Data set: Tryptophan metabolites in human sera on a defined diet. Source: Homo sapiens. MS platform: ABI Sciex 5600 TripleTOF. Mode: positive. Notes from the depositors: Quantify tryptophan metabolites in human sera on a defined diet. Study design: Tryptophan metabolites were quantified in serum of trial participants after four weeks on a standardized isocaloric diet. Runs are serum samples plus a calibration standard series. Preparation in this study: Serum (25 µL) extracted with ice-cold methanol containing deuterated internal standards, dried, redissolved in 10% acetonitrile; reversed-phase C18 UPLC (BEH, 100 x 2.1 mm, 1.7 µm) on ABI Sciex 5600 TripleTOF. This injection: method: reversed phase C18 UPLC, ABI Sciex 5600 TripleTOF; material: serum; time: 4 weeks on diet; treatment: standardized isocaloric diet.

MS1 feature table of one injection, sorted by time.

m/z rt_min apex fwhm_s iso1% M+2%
185.133 17.71 7.0e1 11 - -
241.277 17.71 6.8e1 25 - -
443.383 17.71 5.7e1 14 - -
309.235 17.71 4.8e1 18 - -
313.308 17.75 5.3e2 9 - -
429.368 17.75 3.3e2 11 - -
331.321 17.75 3.3e2 9 - -
295.182 17.75 1.5e2 14 - -
239.261 17.75 1.2e2 11 - -
371.398 17.75 1.0e2 18 - -
315.212 17.79 6.4e1 14 - -
304.295 17.83 7.1e2 14 - -
473.409 17.83 1.1e2 16 - -
231.201 17.83 5.2e1 16 - -
145.135 17.83 3.4e1 16 - -
393.254 17.86 7.3e1 30 - -
350.292 17.86 4.8e1 18 - -
393.338 17.90 2.3e2 12 - -
226.240 17.90 1.2e2 9 - -
366.275 17.90 8.6e1 14 - -
198.206 17.90 7.8e1 14 - -
184.187 17.90 5.5e1 11 - -
165.179 17.90 4.1e1 12 - -
270.309 17.94 1.8e2 16 - -
212.222 17.94 9.3e1 16 - -
372.362 17.94 5.0e1 37 - -
261.156 17.94 4.6e1 11 - -
181.102 17.94 3.2e1 11 - -
122.106 17.98 8.5e2 74 - -
349.249 17.98 6.6e2 11 - -
353.340 17.98 5.6e2 34 60 -
221.177 17.98 5.3e2 7 - -
186.076 17.98 4.4e2 9 - -
261.177 17.98 4.4e2 18 - -
124.097 17.98 3.9e2 9 - -
384.869 17.98 3.8e2 11 - -
269.255 17.98 3.7e2 7 - -
419.363 17.98 3.6e2 16 - -
163.165 17.98 3.5e2 9 - -
267.287 17.98 3.5e2 9 - -
279.261 17.98 3.4e2 9 - -
398.383 17.98 3.4e2 11 - -
361.207 17.98 3.4e2 9 - -
356.331 17.98 3.4e2 9 - -
281.280 17.98 3.0e2 9 - -
326.418 17.98 2.8e2 14 - -
467.416 17.98 2.7e2 9 - -
338.378 17.98 2.6e2 62 - -
407.794 17.98 2.6e2 12 - -
235.194 17.98 2.5e2 7 - -
137.144 17.98 2.4e2 9 - -
461.382 17.98 2.2e2 14 - -
449.415 17.98 2.2e2 16 - -
114.101 17.98 2.1e2 18 - -
167.122 17.98 2.1e2 9 - -
277.247 17.98 2.0e2 21 - -
255.259 17.98 1.9e2 11 - -
480.398 17.98 1.9e2 7 - -
118.095 17.98 1.8e2 12 - -
237.246 17.98 1.8e2 9 - -
155.122 17.98 1.7e2 9 - -
123.125 17.98 1.6e2 9 - -
149.146 17.98 1.6e2 9 - -
123.108 17.98 1.5e2 16 - -
188.072 17.98 1.4e2 30 - -
220.134 17.98 1.4e2 9 - -
135.129 17.98 1.4e2 11 - -
164.160 17.98 1.3e2 14 - -
351.281 17.98 1.3e2 23 - -
349.329 17.98 1.3e2 28 - -
109.110 17.98 1.2e2 9 - -
158.167 17.98 1.1e2 11 - -
229.238 17.98 1.0e2 14 - -
391.380 17.98 1.0e2 18 - -
199.115 17.98 9.6e1 46 - -
177.181 17.98 9.0e1 9 - -
259.217 17.98 8.2e1 23 - -
193.140 17.98 7.1e1 7 - -
299.291 17.98 5.9e1 12 - -
105.078 17.98 5.2e1 23 - -
358.686 18.02 6.6e2 9 - -
379.199 18.02 2.7e2 9 - -
413.374 18.02 9.9e1 9 - -
405.875 18.02 7.4e1 18 - -
149.108 18.02 5.2e1 37 - -
451.354 18.06 1.4e2 7 - -
421.379 18.06 1.1e2 32 - -
403.354 18.06 3.4e1 18 - -
369.344 18.09 1.0e2 11 - -
223.191 18.09 7.2e1 14 - -
92.044 18.09 6.8e1 23 - -
458.406 18.09 6.1e1 16 - -
239.177 18.09 4.3e1 21 - -
102.135 18.09 3.1e1 18 - -
179.124 18.09 3.1e1 18 - -
214.202 18.13 3.0e2 11 - -
327.238 18.13 6.2e1 18 - -
491.425 18.17 2.0e2 23 - -
96.968 18.17 6.6e1 16 - -
414.374 18.17 5.4e1 14 - -
251.154 18.17 4.9e1 25 - -
111.089 18.17 3.7e1 32 - -
258.128 18.17 3.5e1 16 - -
457.401 18.21 3.6e2 18 - -
385.380 18.21 2.4e2 14 - -
415.317 18.21 2.0e2 41 - -
496.396 18.21 1.7e2 11 - -
391.817 18.21 1.5e2 23 - -
280.192 18.21 1.3e2 9 - -
461.379 18.21 1.3e2 18 - -
489.406 18.21 1.3e2 23 - -
378.368 18.21 1.3e2 9 - -
473.418 18.21 1.2e2 16 - -
453.411 18.21 1.1e2 11 - -
167.050 18.21 9.4e1 9 - -
443.379 18.21 8.8e1 16 - -
381.398 18.21 8.1e1 14 - -
442.351 18.21 7.1e1 14 - -
159.152 18.21 4.9e1 18 - -
308.328 18.25 6.1e2 9 19 -
367.377 18.25 1.7e2 21 - -
391.820 18.25 1.1e2 14 - -
397.879 18.25 8.7e1 18 - -
354.346 18.25 8.0e1 16 - -
412.316 18.25 6.9e1 16 - -
291.298 18.25 6.6e1 18 - -
411.312 18.25 6.6e1 23 - -
92.945 18.25 6.5e1 28 - -
92.727 18.25 3.5e1 18 - -
309.202 18.25 2.5e1 14 - -
407.800 18.29 1.0e2 18 - -
301.180 18.29 6.2e1 28 - -
355.151 18.29 5.8e1 18 - -
319.299 18.32 1.8e2 21 - -
487.416 18.32 1.4e2 18 - -
115.103 18.32 5.1e1 25 - -
93.238 18.32 3.5e1 18 - -
84.003 18.36 4.0e1 18 - -
385.390 18.40 4.6e2 9 - -
182.979 18.40 4.4e1 37 - -
425.830 18.40 3.8e1 14 - -
153.104 18.40 3.6e1 23 - -
97.961 18.40 3.1e1 21 - -
325.246 18.44 4.6e2 11 22 -
339.327 18.44 4.4e2 11 - -
265.276 18.44 3.2e2 11 - -
319.229 18.44 3.1e2 57 - -
197.173 18.44 3.1e2 11 - -
179.160 18.44 3.1e2 11 - -
185.172 18.44 2.9e2 11 - -
125.143 18.44 2.2e2 11 - -
97.109 18.44 1.9e2 14 - -
207.196 18.44 1.7e2 18 - -
153.178 18.44 1.6e2 9 - -
352.208 18.44 1.2e2 11 - -
189.181 18.44 1.1e2 18 - -
334.199 18.44 1.0e2 14 - -
239.226 18.44 1.0e2 14 - -
147.129 18.44 9.6e1 16 - -
129.102 18.44 7.3e1 9 - -
227.224 18.44 5.6e1 23 - -
295.330 18.44 4.1e1 9 - -
107.093 18.44 3.5e1 9 - -
145.136 18.44 3.1e1 21 - -
337.205 18.48 6.9e2 18 19 41
211.191 18.48 4.0e2 11 - -
225.208 18.48 3.5e2 11 - -
193.177 18.48 2.9e2 11 15 -
199.189 18.48 2.5e2 14 - -
111.126 18.48 2.5e2 11 - -
183.156 18.48 2.5e2 11 - -
139.160 18.48 2.4e2 9 - -
171.154 18.48 2.4e2 11 - -
221.248 18.48 1.8e2 11 - -
165.143 18.48 1.8e2 11 - -
169.138 18.48 1.7e2 11 - -
322.300 18.48 1.6e2 11 - -
167.158 18.48 1.6e2 9 - -
153.141 18.48 1.5e2 11 - -
181.175 18.48 1.5e2 14 - -
175.165 18.48 1.5e2 9 - -
157.136 18.48 1.4e2 9 - -
149.146 18.48 1.3e2 7 - -
163.163 18.48 1.2e2 11 - -
123.127 18.48 1.1e2 28 - -
135.129 18.48 1.1e2 9 - -
151.125 18.48 1.0e2 14 - -
133.112 18.48 9.6e1 9 - -
155.121 18.48 9.1e1 18 - -
221.211 18.48 8.8e1 16 - -
95.092 18.48 8.7e1 16 - -
341.201 18.48 8.6e1 16 - -
398.382 18.48 8.2e1 21 - -
143.119 18.48 8.1e1 14 - -
125.105 18.48 7.6e1 25 - -
208.200 18.48 7.5e1 14 - -
121.111 18.48 7.2e1 18 - -
395.301 18.48 6.6e1 16 - -
197.208 18.48 5.8e1 9 - -
363.338 18.48 5.2e1 18 - -
